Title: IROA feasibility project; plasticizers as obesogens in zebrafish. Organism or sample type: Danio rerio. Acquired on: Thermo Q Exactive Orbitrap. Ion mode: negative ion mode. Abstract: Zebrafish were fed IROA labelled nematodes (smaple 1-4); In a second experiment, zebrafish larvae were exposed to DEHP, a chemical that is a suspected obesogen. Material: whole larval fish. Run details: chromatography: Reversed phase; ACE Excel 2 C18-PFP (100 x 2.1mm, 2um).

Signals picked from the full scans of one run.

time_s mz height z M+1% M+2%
5 155.991 4.4e4 - - -
5 344.881 4.3e4 - - -
5 254.884 3.2e4 - - -
5 99.926 3.1e4 - - -
5 158.009 3.0e4 - - -
5 171.910 9.7e4 - - -
5 227.900 6.8e4 - - -
5 89.074 6.4e4 - - -
5 199.981 4.1e4 - - -
5 305.942 2.2e4 - - -
5 243.895 2.9e4 - - -
6 115.999 5.2e4 - - -
6 100.988 4.8e4 - - -
6 205.840 3.5e4 - - -
6 255.822 2.9e4 - - -
6 115.051 3.6e4 - - -
6 207.836 3.2e4 - - -
6 197.807 1.1e5 - - -
6 170.941 4.0e4 - - -
6 92.928 2.7e4 - - -
6 195.811 8.4e4 - - -
7 199.805 5.2e4 - - -
7 136.932 4.0e4 - - -
7 257.819 2.8e4 - - -
7 92.025 1.3e5 - - -
7 88.901 6.2e4 - - -
7 146.946 9.8e4 - - -
7 211.981 3.9e4 - - -
7 154.898 2.8e4 - - -
7 88.965 1.1e5 - - -
7 82.971 2.4e4 - - -
7 252.907 2.1e4 - - -
7 94.924 1.9e4 - - -
8 92.025 1.3e5 - - -
8 128.035 2.9e4 - - -
8 132.030 1.1e5 - - -
8 89.075 9.3e4 - - -
8 101.007 3.0e4 - - -
8 115.015 2.9e4 - - -
8 231.956 2.1e4 - - -
9 127.999 2.4e4 - - -
9 80.974 4.5e4 - - -
10 92.025 1.3e5 - - -
10 137.981 3.1e4 - - -
10 149.009 3.8e4 - - -
10 97.004 2.6e4 - - -
10 201.015 2.3e4 - - -
10 148.025 7.8e4 - - -
10 186.002 2.0e4 - - -
11 138.031 6.8e4 - - -
11 189.999 2.1e4 - - -
12 238.878 2.0e4 - - -
13 103.014 9.5e4 - - -
13 184.970 2.4e4 - - -
13 89.075 1.3e5 - - -
14 172.970 3.0e4 - - -
14 88.899 1.2e5 - - -
14 312.895 2.5e4 - - -
15 111.973 2.7e4 - - -
16 88.901 8.0e4 - - -
16 89.077 7.0e4 - - -
17 286.934 2.0e4 - - -
18 88.899 1.2e5 - - -
18 128.980 7.0e4 - - -
20 89.076 1.5e5 - - -
20 312.942 1.5e5 - - -
20 88.902 7.3e4 - - -
20 100.985 2.1e4 - - -
21 88.899 9.5e4 - - -
22 88.965 1.3e5 - - -
22 178.984 7.9e4 - - -
22 224.963 2.9e4 - - -
23 340.938 1.9e4 - - -
23 134.994 7.9e4 - - -
23 148.954 3.7e4 - - -
24 201.968 8.2e4 - - -
24 278.980 2.4e4 - - -
24 246.944 2.6e4 - - -
24 221.941 2.6e4 - - -
25 89.075 1.3e5 - - -
25 88.965 1.3e5 - - -
25 219.893 2.1e4 - - -
26 88.899 1.1e5 - - -
27 138.965 3.8e4 - - -
27 78.958 2.4e4 - - -
27 198.936 1.5e5 - - -
28 208.947 2.5e4 - - -
28 89.010 1.3e5 - - -
28 89.076 6.6e4 - - -
28 424.921 3.8e4 - - -
28 198.894 2.1e4 - - -
29 89.075 1.3e5 - - -
29 112.999 8.2e4 - - -
29 144.975 2.5e4 - - -
29 84.990 1.2e5 - - -
29 196.921 5.4e4 - - -
29 120.002 1.9e4 - - -
29 88.901 8.2e4 - - -
29 100.988 5.6e4 - - -
29 530.879 2.0e4 - - -
30 186.965 7.7e4 - - -
30 418.904 9.3e4 - - -
30 178.958 2.5e4 - - -
31 88.965 1.3e5 - - -
31 176.936 9.2e4 - - -
31 259.876 3.1e4 - - -
32 96.960 5.4e4 - - -
32 268.953 2.5e4 - - -
33 100.988 6.0e4 - - -
33 164.836 3.0e4 - - -
33 89.075 1.3e5 - - -
33 88.899 1.2e5 - - -
33 160.842 1.2e5 - - -
33 162.839 9.7e4 - - -
33 197.807 8.2e4 - - -
33 314.918 6.8e4 - - -
33 204.980 4.9e4 - - -
33 199.805 4.6e4 - - -
33 132.995 4.4e4 - - -
33 270.929 4.2e4 - - -
33 218.969 2.9e4 - - -
33 426.896 2.4e4 - - -
33 209.834 2.2e4 - - -
33 231.978 2.0e4 - - -
33 130.956 2.0e4 - - -
34 230.936 8.9e4 - - -
34 232.974 7.9e4 - - -
34 195.811 6.6e4 - - -
34 164.963 6.4e4 - - -
34 207.836 6.1e4 - - -
34 205.840 6.0e4 - - -
34 298.916 5.4e4 - - -
34 180.982 5.3e4 - - -
34 190.941 4.6e4 - - -
34 196.943 3.9e4 - - -
34 278.980 3.0e4 - - -
34 166.933 2.2e4 - - -
34 203.983 2.0e4 - - -
34 148.967 1.3e5 - - -
34 204.957 1.0e5 - - -
34 134.988 4.7e4 - - -
34 238.957 3.1e4 - - -
34 173.831 4.7e4 - - -
34 210.950 4.5e4 - - -
34 222.985 3.6e4 - - -
34 194.989 3.5e4 - - -
34 420.881 2.6e4 - - -
34 106.993 2.3e4 - - -
34 328.907 2.3e4 - - -
34 316.922 2.3e4 - - -
34 236.968 5.5e4 - - -
34 376.889 4.7e4 - - -
34 284.918 4.5e4 - - -
34 278.924 2.9e4 - - -
34 280.940 1.3e5 - - -
34 264.963 1.0e5 - - -
34 326.755 9.4e4 - - -
34 252.946 6.1e4 - - -
34 216.810 4.8e4 - - -
34 322.760 3.4e4 - - -
34 226.946 2.8e4 - - -
34 120.955 1.9e4 - - -
35 182.860 1.4e5 - - -
35 324.757 8.0e4 - - -
35 328.752 6.5e4 - - -
35 318.943 5.8e4 1 25 -
35 184.858 5.1e4 - - -
35 330.751 3.6e4 - - -
35 338.931 2.9e4 - - -
35 268.928 2.5e4 - - -
35 199.969 2.5e4 - - -
35 394.922 2.2e4 - - -
35 128.967 9.5e4 - - -
35 338.781 9.0e4 - - -
35 308.931 5.1e4 - - -
35 118.966 4.1e4 - - -
35 228.948 4.0e4 - - -
35 366.903 2.7e4 - - -
35 410.900 2.4e4 - - -
35 359.924 2.3e4 - - -
35 276.892 2.3e4 - - -
35 429.878 2.3e4 - - -
35 294.900 2.2e4 - - -
35 86.993 2.1e4 - - -
35 219.949 5.5e4 - - -
35 264.926 5.2e4 2 21 -
35 219.926 4.4e4 2 38 -
35 470.905 3.9e4 - - -
35 70.998 3.6e4 - - -
35 388.937 3.5e4 - - -
35 102.989 3.3e4 - - -
35 217.962 3.1e4 - - -
35 325.898 2.8e4 - - -
35 321.903 2.7e4 - - -
35 184.958 2.7e4 - - -
35 332.893 2.7e4 - - -
35 396.866 2.5e4 - - -
35 315.935 2.4e4 - - -
35 399.888 2.3e4 - - -
35 276.954 2.2e4 - - -
35 337.785 2.1e4 - - -
35 384.924 2.1e4 - - -
35 374.394 2.0e4 - - -
35 186.973 1.9e4 - - -
35 348.915 1.9e4 - - -
35 400.901 1.3e5 1 33 -
35 244.964 1.2e5 1 28 -
35 330.876 1.0e5 - - -
35 302.873 8.5e4 - - -
35 254.942 8.0e4 - - -
35 381.882 5.9e4 - - -
35 148.899 5.3e4 - - -
35 324.849 4.8e4 - - -
35 342.818 4.7e4 - - -
35 274.879 4.4e4 - - -
35 293.902 4.0e4 - - -
35 329.893 3.7e4 - - -
35 387.941 3.5e4 - - -
35 484.866 3.4e4 - - -
35 562.813 3.0e4 - - -
35 350.911 2.9e4 - - -
35 528.844 2.8e4 - - -
35 188.875 2.8e4 - - -
35 518.896 2.8e4 - - -
35 320.849 2.8e4 - - -
35 351.898 2.7e4 - - -
35 337.882 2.7e4 - - -
35 266.928 2.6e4 - - -
35 456.822 2.5e4 - - -
35 102.911 2.4e4 - - -
35 620.852 2.2e4 - - -
35 348.868 2.2e4 - - -
35 275.908 2.1e4 - - -
35 344.872 2.1e4 - - -
35 220.950 2.1e4 - - -
35 430.876 2.0e4 - - -
35 86.975 1.9e4 - - -
36 419.893 1.4e5 - - -
36 334.786 1.3e5 - - -
36 144.904 1.3e5 - - -
36 548.853 1.2e5 1 22 -
36 420.892 1.1e5 - - -
36 532.875 1.0e5 1 47 41
36 190.891 1.0e5 - - -
36 414.864 7.3e4 1 33 -
36 308.906 7.2e4 - - -
36 238.964 7.0e4 - - -
36 346.814 6.9e4 - - -
36 310.887 6.2e4 - - -
36 530.862 6.1e4 1 39 -
36 228.923 5.1e4 - - -
36 544.824 4.7e4 - - -
36 398.887 4.7e4 - - -
36 312.884 4.4e4 - - -
36 426.880 4.2e4 - - -
36 305.941 3.8e4 - - -
36 280.922 3.6e4 - - -
36 291.886 3.6e4 - - -
36 348.811 3.6e4 - - -
36 422.889 3.2e4 - - -
36 266.960 3.1e4 - - -
36 570.799 3.0e4 - - -
36 100.914 2.7e4 - - -
36 358.879 2.6e4 - - -
36 300.882 2.6e4 - - -
36 428.881 2.5e4 - - -
36 284.892 2.4e4 - - -
36 161.948 2.4e4 - - -
36 305.871 2.4e4 - - -
36 320.906 2.3e4 - - -
36 365.904 2.3e4 - - -
36 312.902 1.5e5 1 19 59
36 198.904 1.5e5 1 18 57
36 374.901 1.3e5 1 20 -
36 200.919 1.3e5 1 18 69
36 326.866 1.1e5 - - -
36 112.940 1.1e5 1 9 -
36 432.856 9.4e4 - - -
36 442.862 8.8e4 1 12 93
36 201.953 8.8e4 - - -
36 458.836 8.7e4 - - -
36 546.840 8.2e4 - - -
36 330.893 7.8e4 - - -
36 386.940 7.5e4 - - -
36 508.886 7.4e4 1 27 -
36 332.788 7.3e4 - - -
36 344.815 7.0e4 - - -
36 328.862 6.9e4 - - -
36 192.889 6.6e4 - - -
36 316.899 6.0e4 - - -
36 204.907 5.6e4 - - -
36 373.892 5.5e4 - - -
36 282.935 5.5e4 - - -
36 446.855 5.1e4 - - -
36 183.916 4.9e4 - - -
36 292.929 4.8e4 - - -
36 340.780 4.4e4 - - -
36 276.876 4.2e4 - - -
36 283.897 4.2e4 - - -
36 278.875 4.0e4 - - -
36 516.897 3.9e4 - - -
36 350.890 3.8e4 - - -
36 430.842 3.6e4 - - -
36 296.882 3.6e4 - - -
36 261.951 3.5e4 - - -
36 330.859 3.3e4 - - -
36 636.831 3.2e4 - - -
36 150.953 3.2e4 - - -
36 616.839 3.0e4 - - -
36 308.870 3.0e4 - - -
36 316.821 2.9e4 - - -
36 438.863 2.9e4 - - -
36 184.914 2.8e4 - - -
36 303.872 2.8e4 - - -
36 314.883 2.7e4 - - -
36 328.845 2.6e4 - - -
36 362.876 2.5e4 - - -
36 318.817 2.5e4 - - -
36 236.911 2.5e4 - - -
36 203.908 2.4e4 - - -
36 560.799 2.3e4 - - -
36 522.849 2.3e4 - - -
36 309.921 2.2e4 - - -
36 268.892 2.1e4 - - -
36 217.934 2.0e4 - - -
36 424.867 1.9e4 - - -
36 334.921 1.2e5 - - -
36 524.861 1.1e5 - - -
36 188.894 1.1e5 - - -
36 130.965 8.3e4 - - -
36 294.884 8.3e4 - - -
36 168.912 6.8e4 - - -
36 332.873 6.8e4 - - -
36 486.883 6.7e4 1 28 -
36 564.828 6.1e4 - - -
36 226.928 4.5e4 - - -
36 326.846 4.1e4 - - -
36 310.917 4.0e4 - - -
36 336.884 3.9e4 - - -
36 440.845 3.8e4 - - -
36 392.892 3.8e4 - - -
36 317.910 3.6e4 - - -
36 462.832 3.6e4 - - -
36 406.910 3.4e4 - - -
36 108.989 3.4e4 - - -
36 446.885 3.3e4 - - -
36 155.979 3.1e4 - - -
36 173.944 3.0e4 - - -
36 318.852 2.9e4 - - -
36 370.854 2.8e4 - - -
36 385.878 2.7e4 - - -
36 201.907 2.4e4 - - -
36 482.855 2.4e4 - - -
36 349.884 2.4e4 - - -
36 314.823 2.0e4 - - -
36 322.847 2.0e4 - - -
36 182.946 2.0e4 - - -
36 292.946 1.3e5 - - -
36 278.907 1.3e5 1 23 56
36 336.785 1.2e5 - - -
36 154.914 1.1e5 - - -
36 132.981 8.3e4 - - -
36 460.836 5.3e4 - - -
36 170.909 4.9e4 - - -
36 235.904 4.6e4 - - -
36 328.895 4.5e4 2 31 -
36 202.907 4.0e4 - - -
36 160.917 4.0e4 - - -
36 248.896 3.8e4 - - -
36 502.862 3.8e4 - - -
36 292.894 3.2e4 - - -
36 336.954 2.7e4 - - -
36 246.895 2.7e4 - - -
36 334.888 2.6e4 - - -
36 331.879 2.4e4 - - -
36 200.935 2.3e4 - - -
36 401.852 2.2e4 - - -
36 396.917 2.2e4 - - -
36 310.787 2.1e4 - - -
36 412.894 2.0e4 - - -
36 356.923 1.3e5 - - -
36 166.925 9.1e4 - - -
36 390.878 8.8e4 - - -
36 227.915 7.3e4 - - -
36 208.917 6.1e4 - - -
36 136.863 5.6e4 - - -
36 230.955 4.3e4 - - -
36 147.964 3.7e4 - - -
36 408.866 3.5e4 - - -
36 320.885 3.4e4 - - -
36 340.947 3.2e4 - - -
36 332.908 2.5e4 - - -
36 500.843 2.0e4 - - -
37 352.893 3.5e4 - - -
37 186.878 3.2e4 - - -
37 292.870 2.1e4 - - -
37 148.931 2.0e4 - - -
37 368.839 2.0e4 - - -
37 144.945 6.2e4 - - -
37 136.932 5.7e4 - - -
